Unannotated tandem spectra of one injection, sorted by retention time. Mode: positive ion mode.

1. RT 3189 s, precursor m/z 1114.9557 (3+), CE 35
1909.520 100
1942.024 27
1942.845 29
1948.591 44
1960.537 29
1972.439 37
1982.628 40
1986.482 71
1994.268 51
1995.695 26

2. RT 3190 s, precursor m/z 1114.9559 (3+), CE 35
1867.358 10
1904.934 8
1927.617 19
1963.840 100
1969.781 17
1970.639 32
1977.714 6
1992.752 9
1993.434 11
1996.538 8

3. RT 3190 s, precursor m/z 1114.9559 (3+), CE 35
1921.756 24
1930.748 46
1951.417 29
1956.286 53
1962.962 27
1988.099 100
1989.329 56
1991.777 37
1996.813 96
1997.846 95

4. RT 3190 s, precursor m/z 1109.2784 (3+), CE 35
969.208 23
1392.574 12
1435.376 18
1476.557 13
1484.627 90
1485.371 100
1897.784 14
1954.566 37
1970.515 31
1999.753 14

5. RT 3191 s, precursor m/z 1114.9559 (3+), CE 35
1825.933 36
1936.940 45
1945.933 32
1954.454 65
1962.458 74
1963.821 89
1980.490 36
1985.552 50
1994.691 100
1998.834 87

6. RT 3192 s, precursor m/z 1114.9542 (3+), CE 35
1928.612 7
1936.937 21
1944.313 5
1961.863 16
1972.017 9
1976.856 100
1986.929 9
1989.479 6
1990.293 8
1996.196 6

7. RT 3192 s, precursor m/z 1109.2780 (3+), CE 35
969.240 7
1485.086 65
1893.021 10
1936.458 7
1941.248 7
1944.931 11
1967.893 15
1980.757 6
1981.661 15
1992.908 100

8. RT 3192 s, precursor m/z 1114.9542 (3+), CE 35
1882.980 33
1939.488 60
1945.221 84
1968.850 44
1983.533 25
1984.826 21
1986.223 37
1987.077 81
1992.796 100
1995.722 70

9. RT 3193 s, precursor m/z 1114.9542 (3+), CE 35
1867.655 38
1909.178 37
1930.352 100
1947.933 78
1949.664 60
1953.420 60
1961.830 47
1983.250 28
1985.654 52
1989.739 40

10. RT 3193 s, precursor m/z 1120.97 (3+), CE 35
1931.631 23
1947.655 28
1952.577 11
1959.294 18
1959.931 13
1970.517 11
1976.435 46
1984.435 19
1987.962 100
1998.040 79

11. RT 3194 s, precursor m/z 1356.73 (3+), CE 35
1908.949 100
1936.684 28
1941.640 27
1944.361 39
1947.080 33
1947.856 51
1968.960 50
1986.853 27
1991.238 30
1999.751 32

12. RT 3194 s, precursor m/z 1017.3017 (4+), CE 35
640.560 3
1917.248 7
1923.858 13
1927.384 3
1937.313 3
1952.425 9
1966.276 3
1981.992 100
1986.062 12
1997.699 21

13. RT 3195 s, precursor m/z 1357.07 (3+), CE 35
1300.780 16
1383.934 24
1926.366 18
1955.721 31
1960.064 27
1969.023 18
1974.898 58
1977.806 37
1982.629 100
1994.333 28

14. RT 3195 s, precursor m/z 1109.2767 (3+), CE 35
968.985 22
1435.561 26
1484.406 24
1485.063 100
1894.130 24
1921.543 19
1976.276 24
1982.625 27
1983.288 42
1985.314 37

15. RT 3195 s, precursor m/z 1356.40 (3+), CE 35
1496.346 35
1936.875 98
1947.323 26
1953.524 35
1958.092 39
1959.523 60
1971.057 24
1986.414 30
1991.822 100
1992.847 33

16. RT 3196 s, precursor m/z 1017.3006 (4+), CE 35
1927.185 60
1932.737 54
1952.756 51
1955.122 50
1957.257 64
1970.310 53
1975.151 100
1978.089 62
1985.764 51
1990.525 95

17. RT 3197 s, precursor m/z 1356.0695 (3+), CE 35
1341.229 20
1393.583 18
1734.715 18
1920.436 19
1965.562 100
1978.061 30
1984.480 21
1986.011 51
1996.415 35
1997.105 26

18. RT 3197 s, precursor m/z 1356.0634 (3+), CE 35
1855.693 8
1881.937 5
1926.220 9
1945.075 32
1962.838 100
1963.738 17
1984.005 17
1991.069 9
1995.218 5
1997.177 7

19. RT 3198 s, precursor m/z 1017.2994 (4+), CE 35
1811.083 18
1893.675 21
1924.915 33
1928.867 27
1965.689 20
1967.919 37
1969.971 17
1972.873 36
1993.965 100
1996.026 17

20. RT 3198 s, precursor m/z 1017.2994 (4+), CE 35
1923.223 29
1937.786 50
1946.096 39
1976.596 100
1982.869 26
1988.270 16
1993.219 10
1994.895 36
1996.249 60
1998.998 27

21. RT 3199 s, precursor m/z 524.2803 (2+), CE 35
245.200 10
392.205 42
457.147 11
458.640 26
463.279 27
585.240 30
591.361 18
656.330 100
803.394 72
916.378 69

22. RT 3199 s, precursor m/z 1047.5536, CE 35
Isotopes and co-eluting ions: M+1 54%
654.350 7
656.324 7
739.407 11
767.321 15
785.331 11
801.465 20
803.468 33
898.467 13
916.450 100
1029.586 17

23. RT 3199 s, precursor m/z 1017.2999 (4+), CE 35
1866.014 25
1903.375 47
1923.267 70
1939.193 22
1956.839 22
1962.043 100
1977.523 32
1991.310 31
1995.099 39
1998.901 24

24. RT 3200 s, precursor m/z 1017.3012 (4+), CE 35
1871.272 30
1909.034 37
1935.449 48
1960.404 19
1964.965 25
1972.732 20
1975.671 100
1996.721 49
1997.788 58
1998.723 20

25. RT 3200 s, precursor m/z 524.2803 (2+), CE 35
245.163 14
392.239 42
458.748 30
463.227 25
585.252 33
591.349 18
656.331 100
803.375 75
804.424 13
916.466 63

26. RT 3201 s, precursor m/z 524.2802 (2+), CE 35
392.291 41
457.187 9
458.706 25
463.281 27
585.349 41
591.426 17
656.339 100
801.553 10
803.384 83
916.410 76

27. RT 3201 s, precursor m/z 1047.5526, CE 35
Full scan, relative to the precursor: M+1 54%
626.367 6
656.295 8
739.309 11
767.350 10
785.409 11
801.510 21
803.492 31
898.423 13
916.392 100
1029.531 17

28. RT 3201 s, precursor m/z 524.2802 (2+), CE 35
245.222 10
392.170 42
458.689 23
463.207 26
585.240 31
591.367 16
656.343 100
657.384 11
803.355 74
916.410 68

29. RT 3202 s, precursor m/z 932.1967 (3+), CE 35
742.405 24
822.420 26
850.962 24
855.435 24
893.253 100
1027.097 60
1151.705 21
1177.742 62
1282.703 70
1283.417 20

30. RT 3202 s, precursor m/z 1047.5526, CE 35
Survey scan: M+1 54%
740.403 12
768.267 13
801.409 18
802.495 23
803.399 28
804.328 31
899.432 17
916.417 67
917.439 100
1030.563 21

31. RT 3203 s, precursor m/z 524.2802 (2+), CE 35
245.221 11
392.236 44
457.121 13
458.649 18
463.276 28
585.269 33
591.303 20
656.325 100
803.448 83
916.498 70

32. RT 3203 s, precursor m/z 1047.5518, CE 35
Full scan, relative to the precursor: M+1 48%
656.405 10
739.453 9
767.348 15
785.484 9
801.541 21
803.371 36
898.412 13
899.458 6
916.365 100
1029.512 18

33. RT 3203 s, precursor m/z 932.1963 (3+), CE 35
742.464 15
822.425 23
850.924 19
893.259 100
1027.107 49
1094.793 16
1151.784 16
1177.597 43
1282.737 63
1994.753 26

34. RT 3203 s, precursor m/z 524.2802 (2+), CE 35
245.242 14
392.209 47
457.198 13
458.747 25
463.350 22
585.261 31
591.325 18
656.315 100
803.357 80
916.435 66

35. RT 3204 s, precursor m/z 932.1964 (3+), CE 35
822.641 25
851.175 21
855.722 17
893.283 100
898.676 17
1027.322 48
1094.731 15
1151.804 17
1177.874 74
1282.919 84

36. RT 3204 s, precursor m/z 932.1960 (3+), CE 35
822.691 19
850.911 17
893.339 100
949.509 17
1027.264 40
1151.940 17
1177.842 65
1282.753 49
1283.360 41
1970.096 37

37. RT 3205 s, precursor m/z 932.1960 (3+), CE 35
766.110 14
822.517 25
851.045 23
855.562 16
893.294 100
898.610 14
1027.269 55
1151.747 19
1177.843 62
1282.976 79

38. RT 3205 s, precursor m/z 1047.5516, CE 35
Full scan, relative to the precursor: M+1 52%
767.333 13
801.481 21
802.564 11
803.422 31
804.448 13
899.460 11
916.420 100
917.524 44
1029.480 15
1030.495 11

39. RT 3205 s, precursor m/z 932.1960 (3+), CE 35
822.362 33
893.230 100
1027.132 71
1177.663 86
1282.730 99
1334.789 28
1896.046 81
1976.474 42
1983.601 32
1986.235 44

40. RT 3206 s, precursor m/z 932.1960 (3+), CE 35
822.671 28
851.163 16
855.685 16
893.365 100
898.615 13
1027.359 41
1151.766 12
1177.565 17
1178.264 43
1283.177 77

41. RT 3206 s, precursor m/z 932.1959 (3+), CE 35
822.615 28
851.062 22
855.772 14
893.351 100
1027.037 32
1027.640 19
1151.770 20
1177.903 69
1282.991 85
1334.641 17

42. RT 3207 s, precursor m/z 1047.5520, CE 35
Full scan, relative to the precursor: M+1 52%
767.344 15
801.455 25
802.591 17
803.424 32
804.366 15
898.464 15
916.410 100
917.531 50
1029.446 15
1030.495 13

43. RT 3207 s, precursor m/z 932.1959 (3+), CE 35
1177.545 12
1876.444 12
1885.820 14
1902.735 17
1921.168 11
1958.284 19
1966.403 57
1995.192 78
1996.203 100
1997.514 21

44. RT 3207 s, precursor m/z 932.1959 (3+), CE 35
822.624 25
851.120 19
855.656 12
893.417 100
898.648 13
1027.392 39
1094.797 14
1151.766 15
1177.938 54
1283.035 65

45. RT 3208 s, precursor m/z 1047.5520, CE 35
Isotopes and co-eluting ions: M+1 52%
768.428 12
786.446 10
802.522 23
803.622 16
804.434 31
899.472 12
916.637 21
917.436 100
918.481 14
1030.536 22

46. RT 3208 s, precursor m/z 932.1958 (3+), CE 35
893.205 31
1027.059 22
1177.727 23
1282.785 25
1954.524 13
1967.870 100
1976.696 31
1981.818 46
1983.247 13
1994.949 20

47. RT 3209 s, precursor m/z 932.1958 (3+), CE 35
822.610 27
850.977 15
855.628 15
893.442 100
1027.292 46
1151.831 18
1177.569 24
1178.304 51
1283.033 74
1980.721 16

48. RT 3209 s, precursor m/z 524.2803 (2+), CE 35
392.227 36
459.255 21
463.187 23
585.249 36
656.321 100
657.324 61
803.294 72
804.342 56
916.385 56
917.407 55

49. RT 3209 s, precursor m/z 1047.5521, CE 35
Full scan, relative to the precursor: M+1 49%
768.342 17
802.562 30
803.649 35
804.510 36
805.479 32
916.646 26
917.479 98
918.487 100
1030.383 20
1031.499 16

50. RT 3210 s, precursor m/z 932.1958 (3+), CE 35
742.427 9
822.604 14
823.371 10
851.149 15
856.010 14
893.814 100
899.817 8
1027.898 45
1178.510 47
1283.680 72

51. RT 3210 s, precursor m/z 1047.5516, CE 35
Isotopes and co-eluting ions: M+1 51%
768.380 12
802.533 22
803.566 19
804.448 27
805.484 14
899.469 11
916.690 23
917.482 100
918.457 38
1030.519 19

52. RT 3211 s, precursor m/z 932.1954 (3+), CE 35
822.665 20
851.617 12
856.336 14
893.771 100
898.769 15
1027.490 33
1028.174 31
1178.398 68
1283.682 86
1954.677 12

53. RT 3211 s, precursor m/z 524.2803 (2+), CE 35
392.229 39
463.221 20
585.261 34
591.343 18
656.343 100
657.309 44
803.319 65
804.438 43
916.407 57
917.418 34

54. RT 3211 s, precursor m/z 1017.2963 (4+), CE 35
1896.520 23
1954.046 100
1957.077 34
1961.215 43
1962.705 21
1978.884 21
1980.463 26
1987.561 20
1993.196 23
1996.691 22

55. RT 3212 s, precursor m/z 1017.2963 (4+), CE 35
1917.568 9
1923.287 11
1936.013 35
1936.883 27
1959.145 22
1975.011 7
1979.708 100
1986.147 20
1992.278 10
1999.697 13

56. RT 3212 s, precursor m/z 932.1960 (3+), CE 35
577.076 9
822.784 18
823.501 11
856.108 19
893.852 100
1027.593 28
1028.233 25
1178.626 60
1283.664 70
1284.408 14

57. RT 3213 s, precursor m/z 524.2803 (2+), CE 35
392.298 31
459.062 21
463.221 17
585.261 33
656.369 100
657.344 49
803.320 65
804.496 46
916.378 52
917.470 41

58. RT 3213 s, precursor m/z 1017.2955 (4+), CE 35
991.138 16
1913.084 24
1919.206 36
1956.540 98
1962.522 100
1963.462 19
1976.903 38
1986.890 24
1997.220 61
1998.757 25

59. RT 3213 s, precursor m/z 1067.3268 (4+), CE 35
1468.366 14
1807.129 31
1885.628 14
1928.117 28
1958.124 15
1959.779 15
1962.674 37
1965.408 100
1975.595 18
1986.081 42

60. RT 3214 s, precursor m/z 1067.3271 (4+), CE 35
1845.530 34
1954.344 28
1962.781 94
1964.767 100
1974.694 86
1976.261 63
1981.276 45
1982.286 99
1985.465 85
1996.336 28

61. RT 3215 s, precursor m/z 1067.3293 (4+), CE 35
1881.421 17
1891.288 15
1960.000 26
1961.011 25
1973.047 38
1981.793 15
1986.909 100
1990.485 23
1995.448 41
1996.710 20

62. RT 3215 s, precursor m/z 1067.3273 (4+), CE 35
1949.494 24
1952.435 21
1967.635 100
1972.831 34
1979.237 81
1982.732 61
1989.474 21
1990.458 22
1991.984 25
1999.202 24

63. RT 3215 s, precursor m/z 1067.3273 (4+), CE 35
1911.247 47
1918.579 44
1936.775 100
1953.463 15
1967.908 31
1969.588 24
1992.555 33
1994.252 16
1996.490 15
1997.706 53

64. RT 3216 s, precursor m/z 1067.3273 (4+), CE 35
1912.080 5
1942.431 21
1956.150 11
1979.419 4
1980.217 8
1983.311 100
1987.539 36
1988.889 12
1992.491 5
1997.657 13

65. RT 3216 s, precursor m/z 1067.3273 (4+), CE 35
989.948 14
1915.145 29
1963.935 100
1967.527 14
1970.621 89
1974.677 15
1978.251 23
1979.631 31
1986.074 58
1999.233 56

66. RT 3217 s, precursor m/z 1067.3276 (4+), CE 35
1954.956 14
1965.060 31
1972.877 16
1974.599 23
1981.767 100
1983.191 15
1985.533 28
1990.964 22
1997.279 19
1999.912 22

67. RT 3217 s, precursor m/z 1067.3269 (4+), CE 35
1899.004 37
1919.119 20
1924.040 82
1929.052 27
1943.056 45
1958.985 65
1976.667 29
1987.588 100
1991.369 35
1998.734 24

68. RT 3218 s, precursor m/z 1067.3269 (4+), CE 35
1889.316 11
1936.886 5
1949.246 24
1954.790 100
1962.542 26
1972.630 12
1978.866 29
1983.899 10
1987.279 7
1994.753 17

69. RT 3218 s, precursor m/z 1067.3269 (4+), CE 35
520.956 19
1890.271 16
1939.284 22
1982.824 24
1983.891 100
1985.234 63
1987.466 14
1989.973 14
1995.134 25
1995.764 24

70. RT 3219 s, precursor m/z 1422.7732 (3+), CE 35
1291.050 38
1890.028 35
1936.464 43
1965.064 38
1969.707 100
1971.414 37
1974.277 54
1986.423 53
1990.310 91
1995.594 56

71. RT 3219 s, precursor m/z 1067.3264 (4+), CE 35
1870.656 7
1904.737 8
1949.740 10
1973.605 6
1980.968 8
1982.241 8
1984.366 8
1989.982 12
1992.984 22
1996.078 100

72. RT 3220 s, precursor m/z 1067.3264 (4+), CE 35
1748.870 46
1937.981 68
1952.429 45
1960.110 100
1975.571 65
1978.176 75
1986.061 55
1987.053 59
1992.255 49
1997.016 75

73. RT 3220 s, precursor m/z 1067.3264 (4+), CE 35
1929.349 39
1936.357 31
1968.528 42
1982.889 48
1984.204 54
1986.581 95
1988.885 53
1994.993 100
1996.222 43
1999.815 41

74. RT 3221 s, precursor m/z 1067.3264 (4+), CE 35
1903.368 45
1935.330 53
1949.449 36
1968.623 77
1983.333 37
1984.057 40
1985.714 57
1993.201 100
1997.174 54
1999.234 30

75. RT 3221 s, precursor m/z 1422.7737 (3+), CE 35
1390.404 11
1900.221 38
1914.933 14
1921.887 22
1942.292 14
1958.067 17
1975.818 16
1987.114 100
1989.038 22
1992.279 74

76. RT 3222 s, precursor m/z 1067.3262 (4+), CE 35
1916.973 15
1918.699 17
1937.119 15
1963.909 21
1970.961 16
1978.652 100
1985.208 16
1996.372 20
1998.595 77
1999.690 26

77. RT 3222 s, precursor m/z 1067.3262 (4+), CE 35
1898.440 29
1903.695 13
1934.514 29
1960.678 12
1965.081 100
1969.334 33
1971.670 68
1974.834 18
1985.583 38
1991.421 24

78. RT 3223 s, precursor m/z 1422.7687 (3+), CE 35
1530.854 10
1945.001 14
1951.930 100
1956.476 11
1974.050 13
1985.146 25
1989.659 12
1992.616 15
1993.490 74
1999.201 65

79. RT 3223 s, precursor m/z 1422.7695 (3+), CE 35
1821.376 22
1921.025 25
1959.573 11
1977.348 11
1984.968 10
1985.771 22
1989.763 28
1992.246 15
1993.856 18
1997.624 100

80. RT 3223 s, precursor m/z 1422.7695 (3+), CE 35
1317.846 28
1621.620 31
1916.476 33
1932.890 35
1938.779 27
1959.837 44
1974.356 35
1986.660 44
1994.838 55
1996.479 100

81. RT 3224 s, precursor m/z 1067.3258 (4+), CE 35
1891.674 12
1945.560 7
1947.745 7
1970.083 11
1970.922 7
1971.764 7
1974.034 7
1976.416 100
1995.942 10
1999.496 12

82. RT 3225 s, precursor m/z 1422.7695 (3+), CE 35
1877.588 21
1903.329 56
1929.253 44
1932.052 20
1959.381 26
1981.668 19
1984.043 100
1985.166 46
1991.529 16
1995.438 44

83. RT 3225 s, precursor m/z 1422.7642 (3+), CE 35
1517.998 24
1807.107 28
1941.066 24
1948.515 22
1953.124 37
1957.025 38
1966.938 31
1973.087 20
1992.837 27
1994.807 100

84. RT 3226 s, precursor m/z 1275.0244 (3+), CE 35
1873.002 21
1902.244 35
1933.389 22
1973.429 53
1975.319 22
1982.415 48
1992.774 100
1993.629 33
1994.240 66
1999.406 41

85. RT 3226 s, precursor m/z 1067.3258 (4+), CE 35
1827.191 19
1904.493 16
1919.906 23
1929.973 44
1952.510 100
1970.828 15
1971.948 23
1980.646 36
1992.460 18
1998.201 18

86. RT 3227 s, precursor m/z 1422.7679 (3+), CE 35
1830.972 21
1922.306 29
1927.420 69
1962.333 18
1971.763 18
1975.778 100
1977.888 20
1989.055 48
1990.816 52
1994.323 32

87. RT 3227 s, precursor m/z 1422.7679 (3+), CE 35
1907.460 17
1959.649 15
1973.665 100
1976.413 15
1980.737 13
1981.894 16
1984.835 14
1991.661 34
1993.768 31
1995.696 94

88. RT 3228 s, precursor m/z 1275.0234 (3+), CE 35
1902.121 93
1954.274 34
1955.038 12
1956.873 16
1966.926 91
1969.101 18
1972.650 25
1983.792 12
1991.112 40
1998.950 100

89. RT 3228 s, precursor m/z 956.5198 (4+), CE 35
1897.216 6
1943.799 13
1945.612 6
1953.572 5
1956.996 9
1970.709 12
1986.192 100
1992.529 15
1994.893 21
1998.663 14

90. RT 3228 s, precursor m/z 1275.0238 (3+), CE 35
1874.809 13
1935.282 19
1950.362 52
1955.378 52
1966.474 15
1979.136 15
1983.228 100
1990.811 14
1992.784 12
1999.766 38

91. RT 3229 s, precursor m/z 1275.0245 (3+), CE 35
1923.661 14
1956.306 32
1961.439 17
1967.754 100
1974.398 36
1982.728 48
1983.411 29
1984.561 45
1993.429 29
1996.619 97

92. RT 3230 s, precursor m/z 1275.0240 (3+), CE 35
1955.042 12
1969.217 12
1972.411 9
1979.003 100
1980.132 49
1982.317 16
1984.288 11
1987.482 12
1988.724 24
1994.801 66

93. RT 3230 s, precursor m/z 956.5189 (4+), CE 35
1923.647 12
1946.374 12
1956.424 29
1965.544 22
1974.417 21
1979.018 34
1982.141 100
1989.713 21
1991.320 8
1996.761 10

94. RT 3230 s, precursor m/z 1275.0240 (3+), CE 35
868.425 18
1032.495 21
1057.620 71
1058.661 25
1384.005 100
1734.839 24
1735.849 27
1957.357 44
1993.400 52
1997.914 38

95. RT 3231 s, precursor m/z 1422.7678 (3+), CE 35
1137.467 34
1881.478 75
1935.751 31
1954.935 48
1968.898 100
1972.331 76
1977.043 37
1983.553 87
1989.919 28
1996.042 30

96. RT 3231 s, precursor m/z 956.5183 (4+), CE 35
868.123 96
919.310 100
922.781 54
1032.741 62
1057.484 37
1944.704 41
1962.527 35
1965.543 85
1991.818 30
1999.525 50

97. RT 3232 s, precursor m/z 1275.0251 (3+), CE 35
1852.246 30
1890.552 41
1922.316 35
1952.094 100
1955.881 15
1976.365 29
1977.524 24
1980.458 24
1990.094 20
1997.874 37

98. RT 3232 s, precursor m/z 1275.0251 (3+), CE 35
1898.409 5
1913.060 8
1934.960 46
1947.746 22
1952.578 100
1955.644 5
1958.128 11
1976.261 4
1985.760 4
1995.313 4

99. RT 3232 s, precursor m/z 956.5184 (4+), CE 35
1797.264 42
1883.443 56
1934.557 18
1952.340 15
1968.749 15
1971.389 100
1980.642 15
1990.481 21
1993.660 15
1996.481 32

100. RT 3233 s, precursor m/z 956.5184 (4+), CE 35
868.271 100
919.549 56
922.999 37
1032.703 36
1057.760 30
1972.035 51
1977.930 61
1985.251 52
1987.868 32
1993.096 34

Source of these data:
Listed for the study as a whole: food metagenome, blank sample
MS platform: LTQ-FT (Thermo Fisher Scientific)
This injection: organism: food metagenome; food: Yogurt
Study: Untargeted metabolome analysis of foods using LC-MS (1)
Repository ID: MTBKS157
